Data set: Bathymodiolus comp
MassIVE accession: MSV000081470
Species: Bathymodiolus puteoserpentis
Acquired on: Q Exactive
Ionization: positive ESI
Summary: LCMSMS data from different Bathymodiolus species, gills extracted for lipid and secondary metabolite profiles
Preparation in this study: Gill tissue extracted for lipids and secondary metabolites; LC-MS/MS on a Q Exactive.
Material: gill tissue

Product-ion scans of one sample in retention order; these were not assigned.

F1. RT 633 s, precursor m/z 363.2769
|| Peak m/z || I(rel) ||
|| 336.8023 || 23 ||
|| 320.1408 || 16 ||
|| 317.1448 || 18 ||
|| 303.2281 || 72 ||
|| 302.2242 || 999 ||
|| 301.2543 || 16 ||
|| 297.0641 || 200 ||
|| 286.1229 || 15 ||
|| 279.0547 || 64 ||
|| 272.8762 || 14 ||
|| 271.0852 || 28 ||
|| 267.2519 || 52 ||
|| 266.2479 || 773 ||
|| 253.0745 || 31 ||
|| 109.1016 || 17 ||
|| 97.1017 || 18 ||
|| 95.1155 || 14 ||
|| 90.9770 || 14 ||
|| 83.0864 || 15 ||
|| 71.0864 || 14 ||
|| 60.9862 || 13 ||
|| 59.0499 || 18 ||

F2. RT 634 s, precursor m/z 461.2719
|| Peak m/z || I(rel) ||
|| 461.2702 || 999 ||
|| 425.3825 || 15 ||
|| 389.2495 || 71 ||
|| 382.1942 || 17 ||
|| 381.1974 || 77 ||
|| 371.2415 || 21 ||
|| 366.7766 || 20 ||
|| 359.0287 || 108 ||
|| 352.8000 || 21 ||
|| 276.8873 || 14 ||
|| 167.0554 || 32 ||
|| 86.0971 || 14 ||

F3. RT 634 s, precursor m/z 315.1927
|| Peak m/z || I(rel) ||
|| 302.8693 || 66 ||
|| 301.8705 || 166 ||
|| 300.8687 || 977 ||
|| 297.1809 || 41 ||
|| 283.8597 || 46 ||
|| 283.2849 || 28 ||
|| 282.8578 || 254 ||
|| 270.2701 || 38 ||
|| 269.2666 || 244 ||
|| 268.2638 || 37 ||
|| 258.8783 || 30 ||
|| 257.8802 || 133 ||
|| 256.8788 || 999 ||
|| 255.2160 || 19 ||
|| 254.2481 || 411 ||
|| 254.2118 || 361 ||
|| 238.8681 || 146 ||
|| 176.8680 || 96 ||
|| 174.9391 || 37 ||
|| 172.9426 || 51 ||
|| 109.1017 || 20 ||
|| 90.9772 || 32 ||

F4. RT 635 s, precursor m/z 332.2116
|| Peak m/z || I(rel) ||
|| 332.2123 || 397 ||
|| 315.1286 || 22 ||
|| 313.1476 || 21 ||
|| 304.8645 || 121 ||
|| 303.8662 || 42 ||
|| 286.8545 || 42 ||
|| 285.8580 || 14 ||
|| 271.2727 || 89 ||
|| 270.2698 || 999 ||
|| 269.2667 || 285 ||
|| 268.2632 || 129 ||
|| 267.0570 || 24 ||
|| 260.8749 || 106 ||
|| 259.8773 || 39 ||
|| 258.8771 || 16 ||
|| 242.8644 || 17 ||
|| 228.0669 || 43 ||
|| 210.0561 || 55 ||
|| 176.9890 || 21 ||
|| 100.9886 || 14 ||
|| 98.9845 || 254 ||

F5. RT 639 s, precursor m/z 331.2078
|| Peak m/z || I(rel) ||
|| 331.2089 || 242 ||
|| 302.8669 || 42 ||
|| 270.2700 || 140 ||
|| 269.2667 || 999 ||
|| 268.2635 || 147 ||
|| 258.8771 || 35 ||
|| 176.9891 || 16 ||
|| 98.9846 || 166 ||

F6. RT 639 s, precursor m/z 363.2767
|| Peak m/z || I(rel) ||
|| 336.8037 || 78 ||
|| 317.1440 || 20 ||
|| 303.2281 || 58 ||
|| 302.2244 || 999 ||
|| 297.0642 || 180 ||
|| 279.0563 || 23 ||
|| 267.2526 || 72 ||
|| 266.2477 || 769 ||
|| 253.0746 || 22 ||
|| 217.1967 || 14 ||
|| 214.8707 || 14 ||
|| 191.1787 || 19 ||
|| 123.1174 || 14 ||
|| 121.1011 || 19 ||
|| 109.1015 || 19 ||
|| 95.0864 || 25 ||
|| 90.9777 || 15 ||
|| 89.0600 || 29 ||
|| 81.0704 || 17 ||
|| 69.0702 || 15 ||
|| 59.0500 || 22 ||
|| 58.0442 || 15 ||

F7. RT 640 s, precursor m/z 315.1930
|| Peak m/z || I(rel) ||
|| 302.8653 || 60 ||
|| 301.8696 || 142 ||
|| 300.8685 || 836 ||
|| 283.8605 || 34 ||
|| 283.2820 || 17 ||
|| 282.8579 || 237 ||
|| 270.2694 || 32 ||
|| 269.2664 || 185 ||
|| 269.0295 || 32 ||
|| 261.8566 || 17 ||
|| 259.1091 || 17 ||
|| 257.8802 || 131 ||
|| 256.8786 || 999 ||
|| 254.2482 || 295 ||
|| 254.2119 || 358 ||
|| 238.8679 || 139 ||
|| 218.1900 || 18 ||
|| 176.8683 || 58 ||
|| 174.9394 || 50 ||
|| 172.9424 || 59 ||
|| 95.0860 || 34 ||
|| 81.0705 || 37 ||

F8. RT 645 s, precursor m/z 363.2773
|| Peak m/z || I(rel) ||
|| 336.8033 || 58 ||
|| 315.0750 || 17 ||
|| 303.2281 || 82 ||
|| 302.2241 || 999 ||
|| 297.0639 || 175 ||
|| 279.0539 || 36 ||
|| 270.8797 || 21 ||
|| 267.2505 || 37 ||
|| 266.2754 || 31 ||
|| 266.2477 || 674 ||
|| 266.2191 || 27 ||
|| 253.0741 || 18 ||
|| 241.0027 || 21 ||
|| 162.1485 || 15 ||
|| 98.9847 || 25 ||
|| 95.0859 || 20 ||
|| 85.0890 || 17 ||
|| 83.0856 || 15 ||
|| 81.0703 || 17 ||
|| 69.0703 || 17 ||
|| 59.0495 || 23 ||
|| 57.0706 || 18 ||

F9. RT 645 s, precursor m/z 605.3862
|| Peak m/z || I(rel) ||
|| 605.3875 || 999 ||
|| 572.3205 || 20 ||
|| 421.8241 || 17 ||
|| 261.3152 || 19 ||
|| 212.1949 || 17 ||
|| 67.0705 || 16 ||

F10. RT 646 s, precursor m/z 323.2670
|| Peak m/z || I(rel) ||
|| 323.2622 || 240 ||
|| 313.9000 || 46 ||
|| 300.8684 || 121 ||
|| 298.8724 || 97 ||
|| 295.8359 || 125 ||
|| 294.8355 || 946 ||
|| 276.8255 || 43 ||
|| 269.8931 || 128 ||
|| 262.2140 || 999 ||
|| 259.0629 || 219 ||
|| 256.8792 || 133 ||
|| 254.8813 || 50 ||
|| 251.9021 || 80 ||
|| 250.8843 || 82 ||
|| 250.8452 || 45 ||
|| 246.9101 || 124 ||
|| 232.8352 || 151 ||
|| 228.9006 || 44 ||
|| 223.8957 || 50 ||
|| 185.9744 || 47 ||
|| 131.0698 || 51 ||
|| 59.0500 || 302 ||

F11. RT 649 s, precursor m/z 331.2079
|| Peak m/z || I(rel) ||
|| 331.2086 || 296 ||
|| 302.8667 || 46 ||
|| 284.8562 || 12 ||
|| 270.2698 || 146 ||
|| 269.2665 || 999 ||
|| 268.2632 || 143 ||
|| 258.8771 || 44 ||
|| 176.9889 || 15 ||
|| 98.9845 || 176 ||
|| 67.0223 || 12 ||

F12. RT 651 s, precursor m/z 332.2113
|| Peak m/z || I(rel) ||
|| 332.2120 || 517 ||
|| 315.1290 || 50 ||
|| 304.8642 || 169 ||
|| 303.8679 || 49 ||
|| 286.8538 || 43 ||
|| 285.8571 || 18 ||
|| 271.2728 || 104 ||
|| 270.2695 || 999 ||
|| 269.2664 || 277 ||
|| 268.2632 || 106 ||
|| 267.0561 || 56 ||
|| 260.8745 || 122 ||
|| 259.8777 || 39 ||
|| 258.8761 || 16 ||
|| 242.8640 || 17 ||
|| 228.0665 || 50 ||
|| 210.0558 || 75 ||
|| 176.9881 || 23 ||
|| 174.9920 || 12 ||
|| 100.9887 || 17 ||
|| 98.9845 || 297 ||
|| 95.0857 || 14 ||

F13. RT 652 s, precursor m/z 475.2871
|| Peak m/z || I(rel) ||
|| 475.2826 || 999 ||
|| 440.2515 || 26 ||
|| 429.2855 || 50 ||
|| 344.1490 || 23 ||
|| 300.8669 || 25 ||
|| 120.9660 || 25 ||
|| 89.0601 || 36 ||

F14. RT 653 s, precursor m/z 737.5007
|| Peak m/z || I(rel) ||
|| 737.5005 || 999 ||
|| 650.1793 || 26 ||
|| 529.2457 || 25 ||
|| 501.9247 || 26 ||
|| 407.7643 || 24 ||
|| 113.0237 || 23 ||

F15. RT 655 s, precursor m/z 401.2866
|| Peak m/z || I(rel) ||
|| 401.2873 || 999 ||
|| 358.1429 || 12 ||
|| 357.1389 || 134 ||
|| 301.1256 || 35 ||
|| 234.0357 || 61 ||
|| 219.1748 || 30 ||
|| 217.0037 || 8 ||
|| 215.0062 || 8 ||
|| 202.0644 || 103 ||
|| 201.0559 || 54 ||
|| 181.0858 || 31 ||
|| 170.0920 || 39 ||
|| 168.0766 || 194 ||
|| 164.1208 || 8 ||
|| 156.0588 || 14 ||
|| 154.0439 || 7 ||
|| 128.0405 || 10 ||
|| 127.0324 || 177 ||
|| 85.1015 || 9 ||
|| 71.0860 || 8 ||
|| 69.0704 || 7 ||
|| 57.0706 || 11 ||

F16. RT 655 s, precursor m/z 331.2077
|| Peak m/z || I(rel) ||
|| 331.2083 || 318 ||
|| 302.8669 || 59 ||
|| 284.8559 || 13 ||
|| 270.2693 || 146 ||
|| 269.2664 || 999 ||
|| 268.2631 || 144 ||
|| 258.8766 || 47 ||
|| 176.9889 || 18 ||
|| 174.9920 || 11 ||
|| 98.9844 || 213 ||

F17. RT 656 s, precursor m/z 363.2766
|| Peak m/z || I(rel) ||
|| 348.8570 || 16 ||
|| 336.8033 || 79 ||
|| 303.2285 || 75 ||
|| 302.2242 || 999 ||
|| 297.0642 || 199 ||
|| 279.0551 || 31 ||
|| 272.8734 || 28 ||
|| 271.0859 || 34 ||
|| 267.2523 || 73 ||
|| 266.2748 || 28 ||
|| 266.2475 || 715 ||
|| 253.0747 || 30 ||
|| 237.2209 || 14 ||
|| 235.9326 || 14 ||
|| 114.9531 || 13 ||
|| 110.0714 || 14 ||
|| 90.9773 || 27 ||
|| 83.0862 || 18 ||
|| 69.0703 || 15 ||
|| 59.0499 || 18 ||
|| 57.0707 || 16 ||

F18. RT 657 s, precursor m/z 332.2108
|| Peak m/z || I(rel) ||
|| 332.2121 || 501 ||
|| 315.1291 || 21 ||
|| 304.8643 || 179 ||
|| 303.8662 || 55 ||
|| 302.8667 || 15 ||
|| 286.8531 || 45 ||
|| 285.8570 || 14 ||
|| 271.2723 || 105 ||
|| 270.2697 || 999 ||
|| 269.2665 || 290 ||
|| 268.2633 || 98 ||
|| 267.0567 || 23 ||
|| 260.8746 || 138 ||
|| 259.8782 || 44 ||
|| 258.8768 || 16 ||
|| 242.8638 || 22 ||
|| 228.0663 || 43 ||
|| 210.0560 || 76 ||
|| 176.9893 || 27 ||
|| 100.9887 || 15 ||
|| 98.9845 || 291 ||

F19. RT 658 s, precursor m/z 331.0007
|| Peak m/z || I(rel) ||
|| 302.8664 || 37 ||
|| 284.8555 || 11 ||
|| 270.2696 || 107 ||
|| 269.2665 || 999 ||
|| 268.2632 || 143 ||
|| 258.8765 || 29 ||
|| 176.9887 || 12 ||
|| 98.9845 || 138 ||

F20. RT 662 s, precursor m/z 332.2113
|| Peak m/z || I(rel) ||
|| 332.2122 || 455 ||
|| 315.1302 || 12 ||
|| 304.8646 || 141 ||
|| 303.8675 || 48 ||
|| 302.8673 || 11 ||
|| 286.8533 || 45 ||
|| 285.8565 || 13 ||
|| 271.2726 || 105 ||
|| 270.2697 || 999 ||
|| 269.2667 || 296 ||
|| 268.2632 || 116 ||
|| 260.8747 || 130 ||
|| 259.8774 || 37 ||
|| 258.8768 || 12 ||
|| 242.8637 || 18 ||
|| 228.0664 || 45 ||
|| 210.0562 || 64 ||
|| 176.9895 || 23 ||
|| 98.9845 || 237 ||

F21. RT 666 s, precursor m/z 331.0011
|| Peak m/z || I(rel) ||
|| 302.8670 || 31 ||
|| 270.2696 || 108 ||
|| 269.2665 || 999 ||
|| 268.2632 || 145 ||
|| 258.8767 || 27 ||
|| 98.9845 || 131 ||

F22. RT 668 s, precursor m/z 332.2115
|| Peak m/z || I(rel) ||
|| 332.2121 || 395 ||
|| 304.8642 || 130 ||
|| 303.8666 || 49 ||
|| 302.8676 || 12 ||
|| 286.8534 || 40 ||
|| 285.8579 || 10 ||
|| 271.2724 || 93 ||
|| 270.2695 || 999 ||
|| 269.2664 || 284 ||
|| 268.2634 || 122 ||
|| 260.8745 || 110 ||
|| 259.8771 || 37 ||
|| 258.8772 || 13 ||
|| 242.8642 || 16 ||
|| 228.0668 || 33 ||
|| 210.0561 || 59 ||
|| 176.9891 || 25 ||
|| 100.9887 || 10 ||
|| 98.9845 || 236 ||

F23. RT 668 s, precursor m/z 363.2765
|| Peak m/z || I(rel) ||
|| 336.8026 || 87 ||
|| 319.3017 || 16 ||
|| 303.2266 || 91 ||
|| 302.2240 || 999 ||
|| 302.1891 || 33 ||
|| 297.0645 || 236 ||
|| 279.0528 || 35 ||
|| 272.8719 || 19 ||
|| 271.0854 || 37 ||
|| 267.2509 || 36 ||
|| 266.2477 || 721 ||
|| 254.8829 || 14 ||
|| 253.0744 || 37 ||
|| 191.1797 || 15 ||
|| 108.8732 || 14 ||
|| 97.1012 || 16 ||
|| 90.9769 || 20 ||
|| 85.0891 || 16 ||
|| 69.0706 || 19 ||
|| 59.0498 || 37 ||
|| 57.0706 || 23 ||

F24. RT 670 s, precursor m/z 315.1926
|| Peak m/z || I(rel) ||
|| 302.8677 || 61 ||
|| 301.8703 || 138 ||
|| 300.8682 || 906 ||
|| 283.8599 || 38 ||
|| 282.8575 || 246 ||
|| 270.2702 || 51 ||
|| 269.2665 || 237 ||
|| 268.2630 || 35 ||
|| 261.8576 || 33 ||
|| 258.8783 || 38 ||
|| 257.8804 || 158 ||
|| 256.8785 || 999 ||
|| 255.2145 || 41 ||
|| 254.2481 || 382 ||
|| 254.2119 || 400 ||
|| 238.8678 || 160 ||
|| 203.0470 || 32 ||
|| 176.8677 || 86 ||
|| 174.9396 || 49 ||
|| 172.9426 || 61 ||
|| 90.9770 || 41 ||
|| 57.0706 || 31 ||

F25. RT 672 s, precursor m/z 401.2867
|| Peak m/z || I(rel) ||
|| 401.2873 || 999 ||
|| 358.1436 || 25 ||
|| 357.1400 || 139 ||
|| 355.2063 || 9 ||
|| 301.1257 || 26 ||
|| 234.0364 || 47 ||
|| 219.1742 || 26 ||
|| 202.0640 || 89 ||
|| 201.0568 || 33 ||
|| 181.0858 || 34 ||
|| 170.0919 || 27 ||
|| 169.0796 || 6 ||
|| 168.0765 || 172 ||
|| 156.0594 || 15 ||
|| 149.0597 || 7 ||
|| 143.0057 || 6 ||
|| 129.0546 || 7 ||
|| 128.0401 || 11 ||
|| 127.0323 || 153 ||
|| 90.9775 || 8 ||
|| 71.0860 || 7 ||
|| 69.0705 || 10 ||

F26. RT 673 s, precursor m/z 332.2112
|| Peak m/z || I(rel) ||
|| 332.2121 || 422 ||
|| 304.8646 || 135 ||
|| 303.8672 || 44 ||
|| 302.8673 || 15 ||
|| 286.8533 || 35 ||
|| 285.8574 || 12 ||
|| 271.2725 || 100 ||
|| 270.2696 || 999 ||
|| 269.2665 || 271 ||
|| 268.2631 || 118 ||
|| 260.8746 || 108 ||
|| 259.8779 || 39 ||
|| 258.8767 || 15 ||
|| 242.8646 || 15 ||
|| 240.2681 || 11 ||
|| 228.0667 || 39 ||
|| 210.0563 || 55 ||
|| 176.9888 || 22 ||
|| 100.9888 || 12 ||
|| 98.9845 || 216 ||
|| 67.0386 || 15 ||

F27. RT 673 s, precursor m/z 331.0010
|| Peak m/z || I(rel) ||
|| 302.8665 || 31 ||
|| 270.2696 || 96 ||
|| 269.2664 || 999 ||
|| 268.2631 || 150 ||
|| 258.8770 || 23 ||
|| 176.9889 || 11 ||
|| 98.9845 || 140 ||

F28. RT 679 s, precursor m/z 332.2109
|| Peak m/z || I(rel) ||
|| 332.2122 || 452 ||
|| 304.8646 || 133 ||
|| 303.8666 || 48 ||
|| 302.8672 || 17 ||
|| 286.8537 || 42 ||
|| 285.8575 || 12 ||
|| 271.2723 || 96 ||
|| 270.2697 || 999 ||
|| 269.2664 || 310 ||
|| 268.2631 || 120 ||
|| 260.8744 || 123 ||
|| 259.8776 || 42 ||
|| 258.8770 || 16 ||
|| 242.8638 || 13 ||
|| 240.2670 || 10 ||
|| 228.0664 || 40 ||
|| 210.0559 || 55 ||
|| 176.9890 || 23 ||
|| 100.9886 || 11 ||
|| 98.9845 || 240 ||

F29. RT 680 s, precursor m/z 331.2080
|| Peak m/z || I(rel) ||
|| 331.2085 || 250 ||
|| 302.8666 || 35 ||
|| 284.8563 || 11 ||
|| 270.2695 || 134 ||
|| 269.2665 || 999 ||
|| 268.2631 || 145 ||
|| 258.8768 || 35 ||
|| 176.9891 || 15 ||
|| 98.9845 || 179 ||

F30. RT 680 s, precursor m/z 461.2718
|| Peak m/z || I(rel) ||
|| 461.2702 || 999 ||
|| 403.2323 || 23 ||
|| 389.2498 || 19 ||
|| 381.1998 || 102 ||
|| 371.2421 || 28 ||
|| 366.7766 || 21 ||
|| 359.0278 || 77 ||
|| 345.1876 || 19 ||
|| 287.1483 || 17 ||
|| 173.0912 || 19 ||
|| 167.0548 || 17 ||
|| 89.0596 || 19 ||
|| 67.0262 || 58 ||
|| 67.0225 || 41 ||

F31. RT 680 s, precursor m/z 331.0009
|| Peak m/z || I(rel) ||
|| 302.8669 || 33 ||
|| 284.8555 || 11 ||
|| 270.2697 || 110 ||
|| 269.2665 || 999 ||
|| 268.2632 || 140 ||
|| 258.8769 || 30 ||
|| 176.9887 || 10 ||
|| 98.9845 || 138 ||

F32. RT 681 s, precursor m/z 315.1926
|| Peak m/z || I(rel) ||
|| 302.8669 || 72 ||
|| 301.8695 || 130 ||
|| 300.8682 || 893 ||
|| 283.8590 || 35 ||
|| 282.8577 || 257 ||
|| 270.2684 || 16 ||
|| 269.2667 || 218 ||
|| 269.0294 || 33 ||
|| 268.2632 || 16 ||
|| 258.8784 || 16 ||
|| 257.8802 || 133 ||
|| 256.8785 || 999 ||
|| 255.2511 || 18 ||
|| 254.2479 || 338 ||
|| 254.2117 || 359 ||
|| 238.8676 || 174 ||
|| 187.1119 || 17 ||
|| 176.8674 || 99 ||
|| 174.9391 || 42 ||
|| 172.9428 || 61 ||
|| 90.9769 || 48 ||
|| 57.0705 || 31 ||

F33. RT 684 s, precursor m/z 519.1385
|| Peak m/z || I(rel) ||
|| 415.0373 || 51 ||
|| 359.0297 || 40 ||
|| 344.9771 || 319 ||
|| 300.0626 || 104 ||
|| 299.0613 || 999 ||
|| 281.0493 || 111 ||
|| 239.0956 || 104 ||
|| 225.0430 || 30 ||
|| 223.0617 || 34 ||
|| 200.1133 || 26 ||
|| 184.0735 || 24 ||
|| 167.0554 || 446 ||
|| 149.0445 || 146 ||
|| 121.0925 || 21 ||
|| 91.0579 || 349 ||
|| 73.0473 || 94 ||

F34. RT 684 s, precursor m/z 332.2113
|| Peak m/z || I(rel) ||
|| 332.2122 || 454 ||
|| 304.8642 || 148 ||
|| 303.8662 || 49 ||
|| 302.8667 || 11 ||
|| 286.8539 || 46 ||
|| 285.8560 || 11 ||
|| 271.2727 || 98 ||
|| 270.2696 || 999 ||
|| 269.2666 || 284 ||
|| 268.2630 || 126 ||
|| 260.8744 || 134 ||
|| 259.8778 || 43 ||
|| 258.8768 || 22 ||
|| 242.8648 || 14 ||
|| 240.2686 || 15 ||
|| 228.0668 || 36 ||
|| 210.0559 || 64 ||
|| 176.9896 || 21 ||
|| 98.9845 || 229 ||

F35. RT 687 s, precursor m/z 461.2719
|| Peak m/z || I(rel) ||
|| 461.2705 || 999 ||
|| 401.2441 || 16 ||
|| 389.2482 || 23 ||
|| 381.1951 || 111 ||
|| 371.2377 || 24 ||
|| 359.0280 || 68 ||
|| 352.7978 || 23 ||
|| 275.7549 || 13 ||
|| 175.1619 || 13 ||
|| 76.9836 || 13 ||

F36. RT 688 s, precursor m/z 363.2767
|| Peak m/z || I(rel) ||
|| 352.8483 || 21 ||
|| 352.7988 || 24 ||
|| 336.8027 || 83 ||
|| 335.9021 || 21 ||
|| 335.1573 || 18 ||
|| 303.2280 || 94 ||
|| 302.2242 || 999 ||
|| 297.0640 || 225 ||
|| 279.0537 || 38 ||
|| 272.8746 || 26 ||
|| 271.0844 || 30 ||
|| 267.2506 || 24 ||
|| 266.2479 || 780 ||
|| 253.0757 || 28 ||
|| 123.1176 || 19 ||
|| 95.0857 || 18 ||
|| 90.9773 || 19 ||
|| 89.0600 || 29 ||
|| 81.0703 || 18 ||
|| 66.9664 || 97 ||
|| 59.0499 || 61 ||
|| 57.0707 || 31 ||

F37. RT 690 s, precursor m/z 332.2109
|| Peak m/z || I(rel) ||
|| 332.2123 || 447 ||
|| 304.8645 || 140 ||
|| 303.8670 || 52 ||
|| 302.8669 || 12 ||
|| 286.8532 || 42 ||
|| 285.8564 || 16 ||
|| 271.2724 || 103 ||
|| 270.2698 || 999 ||
|| 269.2667 || 267 ||
|| 268.2634 || 115 ||
|| 260.8747 || 133 ||
|| 259.8775 || 40 ||
|| 258.8763 || 19 ||
|| 242.8627 || 18 ||
|| 240.2680 || 14 ||
|| 228.0668 || 37 ||
|| 210.0560 || 64 ||
|| 176.9889 || 16 ||
|| 100.9885 || 10 ||
|| 98.9845 || 243 ||
|| 91.0546 || 11 ||

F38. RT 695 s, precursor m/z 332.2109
|| Peak m/z || I(rel) ||
|| 332.2123 || 479 ||
|| 322.8391 || 11 ||
|| 304.8643 || 163 ||
|| 303.8672 || 54 ||
|| 302.8670 || 13 ||
|| 286.8540 || 34 ||
|| 285.8564 || 12 ||
|| 271.2728 || 93 ||
|| 270.2697 || 999 ||
|| 269.2665 || 292 ||
|| 268.2633 || 107 ||
|| 260.8749 || 122 ||
|| 259.8777 || 41 ||
|| 258.8771 || 14 ||
|| 242.8629 || 19 ||
|| 240.2695 || 11 ||
|| 228.0669 || 38 ||
|| 210.0561 || 63 ||
|| 176.9895 || 22 ||
|| 100.9885 || 12 ||
|| 98.9845 || 275 ||
|| 91.0545 || 12 ||

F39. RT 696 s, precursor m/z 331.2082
|| Peak m/z || I(rel) ||
|| 331.2088 || 280 ||
|| 302.8665 || 52 ||
|| 284.8555 || 12 ||
|| 270.2697 || 136 ||
|| 269.2666 || 999 ||
|| 268.2633 || 158 ||
|| 258.8769 || 41 ||
|| 176.9887 || 15 ||
|| 98.9846 || 158 ||

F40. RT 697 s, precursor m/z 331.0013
|| Peak m/z || I(rel) ||
|| 302.8668 || 37 ||
|| 270.2695 || 103 ||
|| 269.2665 || 999 ||
|| 268.2632 || 147 ||
|| 258.8771 || 30 ||
|| 176.9892 || 11 ||
|| 98.9845 || 148 ||

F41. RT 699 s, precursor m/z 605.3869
|| Peak m/z || I(rel) ||
|| 605.3870 || 999 ||
|| 444.0252 || 16 ||
|| 186.9398 || 14 ||
|| 158.9006 || 21 ||
|| 147.9595 || 17 ||
|| 147.8845 || 15 ||

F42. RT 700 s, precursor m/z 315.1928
|| Peak m/z || I(rel) ||
|| 302.8669 || 67 ||
|| 301.8703 || 138 ||
|| 300.8684 || 905 ||
|| 283.8583 || 48 ||
|| 283.2830 || 15 ||
|| 282.8576 || 246 ||
|| 270.2690 || 23 ||
|| 269.2666 || 173 ||
|| 268.2629 || 16 ||
|| 258.8769 || 39 ||
|| 257.8802 || 141 ||
|| 256.8786 || 999 ||
|| 255.2514 || 30 ||
|| 255.2156 || 26 ||
|| 254.2480 || 295 ||
|| 254.2117 || 324 ||
|| 238.8678 || 146 ||
|| 176.8679 || 73 ||
|| 174.9395 || 37 ||
|| 172.9421 || 58 ||
|| 90.9771 || 36 ||
|| 57.0705 || 36 ||

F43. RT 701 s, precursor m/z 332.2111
|| Peak m/z || I(rel) ||
|| 332.2123 || 509 ||
|| 304.8644 || 164 ||
|| 303.8679 || 64 ||
|| 286.8548 || 53 ||
|| 285.8575 || 12 ||
|| 271.2726 || 100 ||
|| 270.2698 || 999 ||
|| 269.2668 || 279 ||
|| 268.2633 || 116 ||
|| 260.8747 || 152 ||
|| 259.8778 || 52 ||
|| 258.8775 || 15 ||
|| 242.8641 || 19 ||
|| 240.2687 || 17 ||
|| 228.0664 || 37 ||
|| 210.0562 || 68 ||
|| 176.9887 || 23 ||
|| 98.9846 || 239 ||
|| 91.0544 || 16 ||
|| 67.0720 || 19 ||

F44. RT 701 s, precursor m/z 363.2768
|| Peak m/z || I(rel) ||
|| 348.8568 || 20 ||
|| 336.8041 || 88 ||
|| 328.8274 || 17 ||
|| 315.0728 || 22 ||
|| 305.1044 || 15 ||
|| 303.2274 || 59 ||
|| 302.2241 || 999 ||
|| 297.0646 || 169 ||
|| 279.0538 || 68 ||
|| 271.0847 || 17 ||
|| 270.8754 || 20 ||
|| 267.2520 || 20 ||
|| 266.2479 || 613 ||
|| 253.0755 || 34 ||
|| 98.9846 || 17 ||
|| 95.0862 || 17 ||
|| 90.9767 || 16 ||
|| 89.0602 || 31 ||
|| 83.0859 || 18 ||
|| 81.0705 || 25 ||
|| 59.0499 || 22 ||
|| 57.0707 || 18 ||

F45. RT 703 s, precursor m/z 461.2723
|| Peak m/z || I(rel) ||
|| 461.2705 || 999 ||
|| 449.3533 || 14 ||
|| 419.2966 || 14 ||
|| 403.2292 || 20 ||
|| 389.2523 || 25 ||
|| 388.6728 || 15 ||
|| 381.1969 || 78 ||
|| 371.2401 || 24 ||
|| 366.7753 || 16 ||
|| 359.0254 || 49 ||
|| 287.1457 || 16 ||
|| 213.9556 || 13 ||
|| 80.8764 || 11 ||
|| 59.9761 || 14 ||

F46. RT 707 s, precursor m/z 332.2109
|| Peak m/z || I(rel) ||
|| 332.2122 || 484 ||
|| 304.8643 || 180 ||
|| 303.8676 || 69 ||
|| 302.8676 || 15 ||
|| 286.8539 || 64 ||
|| 285.8575 || 13 ||
|| 271.2726 || 97 ||
|| 270.2697 || 999 ||
|| 269.2665 || 263 ||
|| 268.2632 || 114 ||
|| 260.8747 || 148 ||
|| 259.8785 || 43 ||
|| 258.8769 || 22 ||
|| 242.8649 || 26 ||
|| 241.8658 || 12 ||
|| 240.2681 || 18 ||
|| 228.0663 || 37 ||
|| 210.0562 || 65 ||
|| 176.9894 || 28 ||
|| 174.9395 || 12 ||
|| 98.9846 || 263 ||
|| 91.0547 || 20 ||

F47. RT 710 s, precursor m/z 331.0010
|| Peak m/z || I(rel) ||
|| 302.8669 || 46 ||
|| 270.2698 || 109 ||
|| 269.2667 || 999 ||
|| 268.2633 || 142 ||
|| 258.8770 || 36 ||
|| 176.9893 || 11 ||
|| 98.9846 || 159 ||

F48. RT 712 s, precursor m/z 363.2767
|| Peak m/z || I(rel) ||
|| 352.8514 || 17 ||
|| 338.8489 || 18 ||
|| 336.8037 || 92 ||
|| 303.2276 || 66 ||
|| 302.2241 || 999 ||
|| 297.0632 || 153 ||
|| 279.0542 || 31 ||
|| 271.0848 || 18 ||
|| 267.2517 || 32 ||
|| 266.2751 || 28 ||
|| 266.2477 || 636 ||
|| 253.0752 || 29 ||
|| 191.1808 || 16 ||
|| 180.1514 || 18 ||
|| 125.0965 || 18 ||
|| 123.1162 || 19 ||
|| 116.1485 || 16 ||
|| 95.0859 || 27 ||
|| 90.9770 || 50 ||
|| 89.0599 || 22 ||
|| 66.9459 || 96 ||
|| 57.0706 || 17 ||

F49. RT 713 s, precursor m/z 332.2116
|| Peak m/z || I(rel) ||
|| 332.2123 || 492 ||
|| 304.8643 || 198 ||
|| 303.8668 || 71 ||
|| 302.8671 || 15 ||
|| 286.8537 || 54 ||
|| 285.8574 || 20 ||
|| 271.2728 || 105 ||
|| 270.2697 || 999 ||
|| 269.2665 || 290 ||
|| 268.2634 || 118 ||
|| 260.8745 || 162 ||
|| 259.8779 || 54 ||
|| 258.8773 || 17 ||
|| 242.8644 || 20 ||
|| 240.2678 || 21 ||
|| 228.0668 || 38 ||
|| 210.0558 || 65 ||
|| 176.9889 || 26 ||
|| 98.9845 || 279 ||
|| 91.0545 || 24 ||

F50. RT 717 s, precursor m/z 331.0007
|| Peak m/z || I(rel) ||
|| 302.8664 || 40 ||
|| 284.8554 || 11 ||
|| 270.2696 || 101 ||
|| 269.2667 || 999 ||
|| 268.2633 || 143 ||
|| 258.8770 || 33 ||
|| 176.9893 || 13 ||
|| 98.9846 || 153 ||

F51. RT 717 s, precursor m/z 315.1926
|| Peak m/z || I(rel) ||
|| 302.8665 || 68 ||
|| 301.8697 || 155 ||
|| 300.8684 || 924 ||
|| 284.8559 || 27 ||
|| 283.8603 || 38 ||
|| 283.2820 || 26 ||
|| 282.8575 || 250 ||
|| 270.2698 || 27 ||
|| 269.2667 || 211 ||
|| 269.0283 || 16 ||
|| 261.8564 || 31 ||
|| 258.8785 || 28 ||
|| 257.8801 || 133 ||
|| 256.8786 || 999 ||
|| 254.2480 || 280 ||
|| 254.2116 || 352 ||
|| 238.8679 || 125 ||
|| 176.8679 || 74 ||
|| 174.9394 || 46 ||
|| 172.9420 || 50 ||
|| 90.9770 || 35 ||
|| 57.0706 || 30 ||

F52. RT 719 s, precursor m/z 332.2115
|| Peak m/z || I(rel) ||
|| 332.2122 || 511 ||
|| 304.8645 || 172 ||
|| 303.8664 || 48 ||
|| 302.8669 || 13 ||
|| 286.8537 || 51 ||
|| 285.8569 || 18 ||
|| 271.2726 || 94 ||
|| 270.2697 || 999 ||
|| 269.2666 || 268 ||
|| 268.2633 || 105 ||
|| 260.8746 || 153 ||
|| 259.8782 || 42 ||
|| 258.8764 || 16 ||
|| 242.8653 || 24 ||
|| 241.8661 || 13 ||
|| 240.2678 || 27 ||
|| 228.0665 || 41 ||
|| 210.0558 || 67 ||
|| 176.9891 || 26 ||
|| 98.9845 || 272 ||
|| 91.0545 || 19 ||
|| 58.0658 || 14 ||

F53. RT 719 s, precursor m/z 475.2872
|| Peak m/z || I(rel) ||
|| 475.2816 || 999 ||
|| 459.5109 || 23 ||
|| 431.2146 || 24 ||
|| 429.2829 || 29 ||
|| 353.1307 || 20 ||
|| 340.8047 || 19 ||
|| 311.2533 || 22 ||
|| 310.3742 || 20 ||
|| 243.0533 || 19 ||
|| 197.7748 || 18 ||
|| 89.0601 || 24 ||
|| 59.0498 || 25 ||

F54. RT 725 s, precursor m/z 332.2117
|| Peak m/z || I(rel) ||
|| 332.2125 || 538 ||
|| 304.8644 || 179 ||
|| 303.8669 || 60 ||
|| 302.8658 || 14 ||
|| 286.8539 || 57 ||
|| 285.8571 || 14 ||
|| 271.2727 || 102 ||
|| 270.2698 || 999 ||
|| 269.2667 || 273 ||
|| 268.2635 || 111 ||
|| 260.8747 || 146 ||
|| 259.8778 || 48 ||
|| 258.8762 || 23 ||
|| 242.8640 || 26 ||
|| 240.2691 || 33 ||
|| 228.0668 || 42 ||
|| 210.0565 || 64 ||
|| 176.9892 || 28 ||
|| 98.9845 || 276 ||
|| 91.0546 || 25 ||
|| 58.0658 || 12 ||

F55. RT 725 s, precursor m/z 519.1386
|| Peak m/z || I(rel) ||
|| 415.0374 || 48 ||
|| 364.1743 || 27 ||
|| 359.0294 || 144 ||
|| 345.9759 || 31 ||
|| 344.9751 || 217 ||
|| 301.1405 || 29 ||
|| 300.0625 || 60 ||
|| 299.0613 || 999 ||
|| 281.0511 || 126 ||
|| 239.0956 || 112 ||
|| 225.0429 || 39 ||
|| 184.0737 || 40 ||
|| 167.0553 || 476 ||
|| 149.0451 || 140 ||
|| 126.0157 || 28 ||
|| 91.0579 || 291 ||
|| 73.0474 || 98 ||

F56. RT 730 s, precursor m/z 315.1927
|| Peak m/z || I(rel) ||
|| 302.8666 || 80 ||
|| 301.8699 || 168 ||
|| 300.8686 || 831 ||
|| 283.8601 || 40 ||
|| 282.8580 || 232 ||
|| 272.8734 || 17 ||
|| 269.2670 || 167 ||
|| 268.2618 || 23 ||
|| 261.8556 || 24 ||
|| 258.8776 || 27 ||
|| 257.8800 || 155 ||
|| 256.8787 || 999 ||
|| 255.2511 || 30 ||
|| 255.2153 || 31 ||
|| 254.2481 || 310 ||
|| 254.2119 || 366 ||
|| 238.8679 || 135 ||
|| 176.8681 || 88 ||
|| 174.9396 || 35 ||
|| 172.9429 || 50 ||
|| 90.9772 || 50 ||
|| 57.0706 || 30 ||

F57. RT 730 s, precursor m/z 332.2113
|| Peak m/z || I(rel) ||
|| 332.2125 || 625 ||
|| 304.8646 || 170 ||
|| 303.8667 || 63 ||
|| 286.8536 || 49 ||
|| 285.8572 || 21 ||
|| 271.2726 || 104 ||
|| 270.2699 || 999 ||
|| 269.2668 || 281 ||
|| 268.2635 || 127 ||
|| 260.8747 || 152 ||
|| 259.8779 || 50 ||
|| 242.8653 || 18 ||
|| 240.2681 || 26 ||
|| 228.0674 || 45 ||
|| 210.0559 || 60 ||
|| 176.9894 || 32 ||
|| 100.9888 || 16 ||
|| 98.9846 || 352 ||
|| 91.0546 || 34 ||
|| 70.0658 || 13 ||
|| 67.0701 || 19 ||
|| 57.0704 || 13 ||

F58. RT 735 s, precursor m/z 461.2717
|| Peak m/z || I(rel) ||
|| 461.2698 || 999 ||
|| 389.2503 || 29 ||
|| 381.1988 || 138 ||
|| 371.2377 || 17 ||
|| 359.0266 || 67 ||
|| 352.7988 || 15 ||
|| 91.0577 || 14 ||
|| 89.0596 || 14 ||

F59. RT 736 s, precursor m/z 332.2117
|| Peak m/z || I(rel) ||
|| 332.2126 || 572 ||
|| 304.8647 || 210 ||
|| 303.8669 || 71 ||
|| 302.8671 || 14 ||
|| 286.8541 || 61 ||
|| 285.8567 || 22 ||
|| 271.2730 || 98 ||
|| 270.2698 || 999 ||
|| 269.2668 || 295 ||
|| 268.2635 || 119 ||
|| 260.8747 || 174 ||
|| 259.8776 || 59 ||
|| 258.8773 || 20 ||
|| 242.8650 || 23 ||
|| 240.2683 || 35 ||
|| 228.0662 || 40 ||
|| 210.0564 || 78 ||
|| 176.9888 || 30 ||
|| 100.9889 || 14 ||
|| 98.9846 || 348 ||
|| 91.0545 || 31 ||
|| 58.0659 || 13 ||

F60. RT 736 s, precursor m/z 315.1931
|| Peak m/z || I(rel) ||
|| 302.8672 || 86 ||
|| 301.8709 || 176 ||
|| 300.8687 || 874 ||
|| 284.8569 || 29 ||
|| 283.8604 || 34 ||
|| 282.8580 || 261 ||
|| 269.2671 || 161 ||
|| 268.2639 || 31 ||
|| 264.8466 || 28 ||
|| 261.8569 || 18 ||
|| 259.1087 || 30 ||
|| 257.8805 || 127 ||
|| 256.8788 || 999 ||
|| 254.2481 || 313 ||
|| 254.2119 || 389 ||
|| 238.8679 || 147 ||
|| 176.8678 || 96 ||
|| 174.9393 || 45 ||
|| 172.9426 || 45 ||
|| 95.0860 || 27 ||
|| 90.9772 || 39 ||
|| 57.0707 || 29 ||
